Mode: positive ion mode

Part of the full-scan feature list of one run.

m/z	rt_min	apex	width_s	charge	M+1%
436.384	14.69	1.0e1	4	-	-
595.601	14.70	1.1e1	3	-	-
548.513	14.71	2.0e1	5	-	-
543.188	14.71	1.6e1	3	-	-
467.275	14.71	3.3e1	9	-	-
245.887	14.71	3.3e1	4	-	-
145.961	14.71	2.4e1	3	-	-
241.891	14.71	1.6e1	6	-	-
567.576	14.71	1.2e1	3	-	-
572.539	14.71	1.0e1	5	-	-
608.625	14.72	1.5e1	4	-	-
966.554	14.72	1.4e1	3	-	-
117.959	14.72	1.4e1	6	-	-
514.314	14.72	1.1e1	3	-	-
656.612	14.72	1.0e1	5	-	-
542.195	14.73	2.3e1	6	-	-
110.019	14.73	1.8e1	9	-	-
560.524	14.73	1.5e1	10	-	-
1021.476	14.73	1.5e1	7	-	-
498.499	14.73	1.4e1	7	-	-
516.452	14.73	1.2e1	6	-	-
574.532	14.73	1.2e1	4	-	-
102.128	14.73	1.0e1	6	-	-
186.980	14.74	4.1e1	12	-	-
284.915	14.74	2.7e1	13	-	-
536.532	14.74	2.3e1	4	-	-
243.886	14.75	5.6e1	4	-	-
142.989	14.75	2.2e1	4	-	-
534.512	14.75	1.8e1	6	-	-
145.953	14.75	1.8e1	4	-	-
568.575	14.75	1.6e1	3	-	-
137.966	14.75	1.2e1	7	-	-
271.099	14.76	5.4e1	30	-	-
302.985	14.76	2.7e1	4	-	-
537.191	14.76	2.4e1	15	-	-
582.593	14.76	2.0e1	5	-	-
590.572	14.76	1.9e1	4	-	-
165.992	14.76	1.8e1	12	-	-
965.551	14.77	3.2e1	13	-	-
433.242	14.77	3.2e1	5	-	-
